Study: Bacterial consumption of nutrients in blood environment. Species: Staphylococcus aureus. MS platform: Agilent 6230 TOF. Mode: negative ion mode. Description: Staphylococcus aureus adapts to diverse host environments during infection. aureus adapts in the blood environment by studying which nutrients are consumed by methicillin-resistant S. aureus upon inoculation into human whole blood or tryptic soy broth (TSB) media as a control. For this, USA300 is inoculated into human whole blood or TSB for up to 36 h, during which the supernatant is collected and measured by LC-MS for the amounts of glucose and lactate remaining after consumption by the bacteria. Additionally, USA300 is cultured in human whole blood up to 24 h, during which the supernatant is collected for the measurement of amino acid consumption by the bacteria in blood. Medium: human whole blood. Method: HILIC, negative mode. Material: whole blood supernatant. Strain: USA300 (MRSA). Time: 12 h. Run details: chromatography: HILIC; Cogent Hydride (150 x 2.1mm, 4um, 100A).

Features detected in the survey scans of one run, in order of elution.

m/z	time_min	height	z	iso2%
1021.591	0.23	1.1e4	-	-
385.131	0.25	1.0e4	-	-
222.046	0.25	6.3e3	-	-
238.891	0.26	8.4e3	-	-
264.970	0.30	8.0e3	-	-
248.038	0.30	7.3e3	-	-
190.022	0.30	5.9e3	-	-
174.962	0.31	1.0e4	-	-
329.149	0.31	6.3e3	-	-
1037.997	0.33	8.4e3	-	-
317.029	0.33	6.3e3	-	-
1021.623	0.38	1.1e4	-	-
288.929	0.40	8.6e3	-	-
236.094	0.40	8.5e3	-	-
171.060	0.40	7.9e3	-	-
248.038	0.40	7.8e3	-	-
236.962	0.40	6.5e3	-	-
271.073	0.41	7.4e3	-	-
384.145	0.41	6.3e3	-	-
163.964	0.41	6.0e3	-	-
323.156	0.43	8.7e3	-	-
61.439	0.43	6.3e3	-	-
215.023	0.45	1.1e4	-	-
203.962	0.46	7.0e3	-	-
195.028	0.46	6.3e3	-	-
267.117	0.48	1.4e4	-	-
395.137	0.48	8.1e3	-	-
217.041	0.48	6.6e3	-	-
156.017	0.48	6.0e3	-	-
213.957	0.51	9.2e3	-	-
1038.006	0.51	8.6e3	-	-
317.025	0.51	7.1e3	-	-
110.975	0.51	6.0e3	-	-
440.238	0.53	6.2e3	-	-
332.126	0.53	5.8e3	-	-
426.155	0.55	6.4e3	-	-
249.962	0.56	1.8e4	-	-
400.917	0.56	6.7e3	-	-
256.821	0.56	6.6e3	-	-
427.087	0.56	5.8e3	-	-
201.047	0.60	9.4e3	-	-
242.094	0.60	8.0e3	-	-
236.955	0.60	7.5e3	-	-
251.075	0.60	6.7e3	-	-
61.443	0.60	6.4e3	-	-
485.133	0.60	6.0e3	-	-
84.004	0.60	5.9e3	-	-
218.965	0.61	1.1e4	-	-
314.044	0.63	6.2e3	-	-
286.927	0.63	6.0e3	-	-
161.042	0.65	7.4e3	-	-
1021.616	0.66	1.0e4	-	-
111.867	0.66	9.2e3	-	-
751.565	0.70	1.1e4	-	-
309.157	0.70	7.8e3	-	-
218.996	0.71	3.2e4	-	-
723.533	0.71	2.9e4	1	18
455.052	0.71	2.2e4	-	-
344.977	0.71	2.0e4	-	-
261.008	0.71	1.7e4	-	-
240.982	0.71	1.6e4	-	-
353.090	0.71	1.6e4	-	-
1124.003	0.71	1.5e4	-	-
535.179	0.71	1.3e4	-	-
532.171	0.71	1.1e4	-	-
401.944	0.71	1.1e4	-	-
534.179	0.71	1.0e4	-	-
481.987	0.71	9.3e3	-	-
471.030	0.71	9.2e3	-	-
260.939	0.71	7.8e3	-	-
546.196	0.71	7.7e3	-	-
277.010	0.71	6.2e3	-	-
231.007	0.73	3.2e4	-	-
448.108	0.73	2.7e4	-	-
190.992	0.73	2.7e4	-	-
266.887	0.73	2.7e4	-	-
373.939	0.73	2.3e4	-	-
310.836	0.73	2.2e4	-	-
57.975	0.73	2.1e4	-	-
606.999	0.73	2.0e4	-	-
247.039	0.73	2.0e4	-	-
508.155	0.73	2.0e4	-	-
807.082	0.73	1.7e4	-	-
259.005	0.73	1.5e4	-	-
812.040	0.73	1.4e4	-	-
562.212	0.73	1.4e4	-	-
516.169	0.73	1.2e4	-	-
308.839	0.73	1.2e4	-	-
312.835	0.73	1.0e4	-	-
633.323	0.73	1.0e4	-	-
631.994	0.73	9.4e3	-	-
622.975	0.73	9.1e3	-	-
548.185	0.73	8.5e3	-	-
464.098	0.73	7.9e3	-	-
841.993	0.73	5.9e3	-	-
503.282	0.75	3.2e4	-	-
378.031	0.75	3.1e4	1	-
246.982	0.75	2.5e4	-	-
79.957	0.75	2.5e4	-	-
471.241	0.75	2.2e4	1	-
264.889	0.75	2.0e4	-	-
317.136	0.75	1.9e4	-	-
491.278	0.75	1.9e4	-	-
284.988	0.75	1.8e4	-	-
479.281	0.75	1.8e4	-	-
433.061	0.75	1.7e4	-	-
276.000	0.75	1.6e4	-	-
286.931	0.75	1.4e4	-	-
458.988	0.75	1.2e4	-	-
462.088	0.75	1.2e4	-	-
314.724	0.75	1.1e4	-	-
484.081	0.75	1.1e4	-	-
469.226	0.75	1.1e4	-	-
270.745	0.75	1.1e4	-	-
402.016	0.75	1.1e4	-	-
226.017	0.75	9.9e3	-	-
401.200	0.75	9.4e3	-	-
316.041	0.75	9.2e3	-	-
828.016	0.75	9.2e3	-	-
832.080	0.75	9.2e3	-	-
837.035	0.75	8.9e3	-	-
453.229	0.75	8.8e3	-	-
275.020	0.75	8.5e3	-	-
481.291	0.75	7.6e3	-	-
509.290	0.75	7.2e3	-	-
436.050	0.75	6.5e3	-	-
563.201	0.75	5.9e3	-	-
371.185	0.76	2.6e4	1	-
346.972	0.76	2.6e4	1	-
440.011	0.76	2.3e4	-	-
305.068	0.76	1.5e4	-	-
700.282	0.76	1.4e4	1	-
483.205	0.76	1.3e4	-	-
413.200	0.76	1.3e4	-	-
437.979	0.76	1.2e4	-	-
489.267	0.76	1.1e4	-	-
418.035	0.76	1.0e4	-	-
345.972	0.76	1.0e4	-	-
425.009	0.76	9.6e3	-	-
557.185	0.76	8.2e3	-	-
200.813	0.76	8.1e3	-	-
716.278	0.76	7.8e3	-	-
493.285	0.76	7.0e3	-	-
537.310	0.76	7.0e3	-	-
415.211	0.76	6.9e3	-	-
546.310	0.76	6.6e3	-	-
347.714	0.76	6.4e3	-	-
245.754	0.78	2.1e4	-	-
348.954	0.78	2.0e4	-	-
649.342	0.78	1.6e4	1	-
435.023	0.78	1.1e4	-	-
476.137	0.78	1.1e4	-	-
296.685	0.78	1.0e4	-	-
722.264	0.78	9.9e3	-	-
198.813	0.78	7.2e3	-	-
547.182	0.80	1.6e4	-	-
218.788	0.80	1.4e4	-	-
216.790	0.80	1.2e4	-	-
232.009	0.80	1.1e4	-	-
675.198	0.80	1.0e4	-	-
925.290	0.80	9.3e3	-	-
444.075	0.80	8.1e3	-	-
309.041	0.80	7.6e3	-	-
302.923	0.80	7.0e3	-	-
345.717	0.80	6.9e3	-	-
738.257	0.80	6.4e3	-	-
287.703	0.81	3.0e4	-	-
342.030	0.81	1.5e4	-	-
349.998	0.81	1.4e4	-	-
331.653	0.81	1.4e4	-	-
800.244	0.81	1.3e4	1	-
529.260	0.81	1.3e4	1	-
329.656	0.81	1.2e4	-	-
294.687	0.81	1.1e4	-	-
414.073	0.81	8.6e3	-	-
283.709	0.83	1.6e4	-	-
289.701	0.83	1.3e4	-	-
421.079	0.83	1.2e4	-	-
340.022	0.83	1.2e4	-	-
534.251	0.83	1.2e4	-	-
412.078	0.83	6.4e3	-	-
514.892	0.83	6.4e3	-	-
926.586	0.83	5.8e3	-	-
384.065	0.85	2.7e4	-	-
143.911	0.85	2.4e4	-	-
382.068	0.85	2.4e4	-	-
400.074	0.85	2.0e4	-	-
301.767	0.85	1.4e4	-	-
423.074	0.85	1.3e4	-	-
550.240	0.85	1.0e4	-	-
303.763	0.85	1.0e4	-	-
351.054	0.85	7.8e3	-	-
417.070	0.85	7.1e3	-	-
243.909	0.86	2.1e4	-	-
241.910	0.86	2.0e4	-	-
267.849	0.86	1.6e4	-	-
1021.614	0.86	1.3e4	-	-
299.770	0.86	8.3e3	-	-
933.614	0.86	8.3e3	1	-
206.998	0.86	6.2e3	-	-
273.998	0.86	6.0e3	-	-
141.915	0.88	3.1e4	-	-
250.737	0.88	2.8e4	-	-
779.403	0.88	2.8e4	1	-
200.958	0.88	2.7e4	-	-
236.888	0.88	2.6e4	-	-
220.770	0.88	2.6e4	-	-
198.960	0.88	2.2e4	-	-
283.921	0.88	2.1e4	-	-
252.734	0.88	1.9e4	-	-
184.821	0.88	1.9e4	-	-
174.901	0.88	1.9e4	-	-
255.876	0.88	1.6e4	-	-
265.851	0.88	1.6e4	-	-
782.405	0.88	1.5e4	-	-
177.901	0.88	1.4e4	-	-
257.872	0.88	1.4e4	-	-
201.998	0.88	1.4e4	-	-
248.739	0.88	1.4e4	-	-
258.874	0.88	1.2e4	-	-
233.933	0.88	1.2e4	-	-
1057.894	0.88	1.1e4	-	-
226.760	0.88	1.1e4	-	-
314.852	0.88	1.1e4	-	-
281.923	0.88	1.0e4	-	-
286.046	0.88	1.0e4	-	-
312.847	0.88	1.0e4	-	-
284.046	0.88	1.0e4	-	-
170.942	0.88	9.7e3	-	-
326.919	0.88	9.4e3	-	-
616.446	0.88	9.1e3	-	-
231.930	0.88	9.0e3	-	-
110.975	0.88	7.6e3	-	-
328.917	0.88	7.5e3	-	-
466.303	0.88	6.9e3	-	-
317.024	0.88	6.8e3	-	-
108.900	0.88	6.7e3	-	-
210.957	0.90	3.1e4	-	-
1055.894	0.90	2.4e4	-	-
617.444	0.90	2.2e4	-	-
94.924	0.90	1.7e4	-	-
241.978	0.90	1.7e4	-	-
735.451	0.90	1.4e4	-	-
138.878	0.90	1.2e4	-	-
264.934	0.90	1.1e4	-	-
522.318	0.90	1.1e4	-	-
182.027	0.90	1.1e4	-	-
163.896	0.90	1.0e4	-	-
165.894	0.90	8.6e3	-	-
643.475	0.90	7.5e3	-	-
209.806	0.95	3.1e4	-	-
208.785	0.95	2.5e4	-	-
630.436	0.96	3.1e4	-	-
572.300	0.96	2.7e4	-	-
689.398	0.96	2.6e4	-	-
697.393	0.96	2.5e4	-	-
661.416	0.96	2.4e4	-	-
687.388	0.96	1.8e4	-	-
192.938	0.98	2.7e4	-	-
612.447	0.98	2.6e4	-	-
71.013	0.98	1.8e4	-	-
194.989	0.98	1.5e4	-	-
196.930	0.98	1.5e4	-	-
285.131	1.00	2.6e4	-	-
164.834	1.00	2.4e4	-	-
282.973	1.01	1.8e4	-	-
288.107	1.03	2.8e4	-	-
300.039	1.03	2.5e4	-	-
245.985	1.03	2.5e4	-	-
138.018	1.03	1.1e4	-	-
180.813	1.05	2.7e4	-	-
279.035	1.05	2.4e4	-	-
335.130	1.05	2.3e4	-	-
84.005	1.06	1.9e4	-	-
218.037	1.08	3.0e4	-	-
647.339	1.08	3.0e4	1	-
230.094	1.08	2.8e4	-	-
409.232	1.08	2.6e4	-	-
516.185	1.08	2.1e4	-	-
621.247	1.08	1.5e4	-	-
107.047	1.08	1.5e4	-	-
378.920	1.08	8.9e3	-	-
385.218	1.10	2.5e4	-	-
151.035	1.10	2.4e4	-	-
122.984	1.10	1.1e4	-	-
159.021	1.10	8.7e3	-	-
73.029	1.11	3.0e4	-	-
179.035	1.11	2.8e4	-	-
359.064	1.11	1.8e4	-	-
158.044	1.11	1.3e4	-	-
427.010	1.13	1.9e4	-	-
138.970	1.13	1.8e4	-	-
101.023	1.13	1.5e4	-	-
57.035	1.13	1.2e4	-	-
130.992	1.13	1.1e4	-	-
92.007	1.13	7.7e3	-	-
172.095	1.15	2.9e4	-	-
646.258	1.15	2.6e4	-	-
158.078	1.15	2.5e4	-	-
139.013	1.15	2.3e4	-	-
246.054	1.15	2.3e4	-	-
250.975	1.15	1.6e4	-	-
430.986	1.15	1.5e4	-	-
71.013	1.15	1.4e4	-	-
196.809	1.16	3.1e4	-	-
243.754	1.16	3.1e4	-	-
249.865	1.16	2.2e4	-	-
108.900	1.16	1.8e4	-	-
203.798	1.16	1.8e4	-	-
213.888	1.16	1.2e4	-	-
264.949	1.16	1.1e4	-	-
75.008	1.18	2.9e4	-	-
180.817	1.18	2.3e4	-	-
251.862	1.18	1.9e4	-	-
339.073	1.18	1.8e4	-	-
257.817	1.18	1.6e4	-	-
197.031	1.18	1.5e4	-	-
169.833	1.18	1.4e4	-	-
98.966	1.18	1.2e4	-	-
306.937	1.18	1.1e4	-	-
259.814	1.18	1.0e4	-	-
350.084	1.20	2.8e4	-	-
243.968	1.20	2.4e4	-	-
347.041	1.20	1.8e4	-	-
152.017	1.20	1.8e4	-	-
225.056	1.20	1.7e4	-	-
247.040	1.20	1.6e4	-	-
225.888	1.20	1.4e4	-	-
72.991	1.20	1.1e4	-	-
130.048	1.21	3.2e4	-	-
353.077	1.21	3.1e4	-	-
270.951	1.21	2.7e4	-	-
239.071	1.21	1.9e4	-	-
170.946	1.21	1.8e4	-	-
171.019	1.21	1.8e4	-	-
157.861	1.21	1.3e4	-	-
374.122	1.21	1.1e4	-	-
207.817	1.21	8.8e3	-	-
324.087	1.21	8.1e3	-	-
345.967	1.21	6.5e3	-	-
272.947	1.23	3.0e4	-	-
260.058	1.23	2.0e4	-	-
255.965	1.23	1.9e4	-	-
459.203	1.23	9.2e3	-	-
1001.919	1.25	3.1e4	-	-
999.920	1.25	3.1e4	-	-
200.960	1.25	2.1e4	-	-
198.960	1.25	2.1e4	-	-
486.278	1.25	1.9e4	-	-
475.212	1.25	1.8e4	-	-
276.098	1.25	1.7e4	-	-
115.919	1.25	1.7e4	-	-
434.137	1.25	1.5e4	-	-
540.100	1.25	7.7e3	-	-
248.073	1.26	3.2e4	-	-
356.150	1.26	2.9e4	-	-
255.079	1.26	2.5e4	-	-
362.065	1.26	2.4e4	-	-
501.217	1.26	2.3e4	-	-
487.212	1.26	2.1e4	-	-
444.179	1.26	1.2e4	-	-
488.206	1.26	1.1e4	-	-
306.078	1.26	8.2e3	-	-
461.214	1.28	2.5e4	-	-
234.046	1.28	2.2e4	-	-
475.221	1.28	2.0e4	-	-
342.048	1.28	1.7e4	-	-
343.049	1.28	1.4e4	-	-
544.289	1.28	1.4e4	-	-
539.255	1.28	1.4e4	-	-
455.131	1.28	1.4e4	-	-
735.453	1.28	8.8e3	-	-
447.343	1.30	3.1e4	-	-
497.303	1.30	2.7e4	-	-
675.414	1.30	2.2e4	-	-
489.347	1.30	2.1e4	-	-
619.353	1.30	1.7e4	-	-
677.415	1.30	1.5e4	-	-
533.381	1.30	1.4e4	-	-
249.964	1.30	1.4e4	-	-
433.198	1.30	1.2e4	-	-
470.109	1.30	8.0e3	-	-
467.368	1.31	2.9e4	-	-
499.318	1.31	2.7e4	-	-
447.205	1.31	2.4e4	-	-
461.333	1.31	2.3e4	-	-
567.458	1.31	2.3e4	-	-
509.369	1.31	2.3e4	-	-
631.462	1.31	2.3e4	-	-
491.365	1.31	1.9e4	-	-
571.492	1.31	1.9e4	-	-
531.371	1.31	1.8e4	-	-
629.447	1.31	1.7e4	-	-
475.321	1.31	1.7e4	-	-
265.142	1.31	1.4e4	-	-
427.256	1.31	1.4e4	-	-
353.209	1.31	1.3e4	-	-
615.448	1.31	1.0e4	-	-
424.160	1.33	2.6e4	-	-
577.478	1.33	1.4e4	-	-
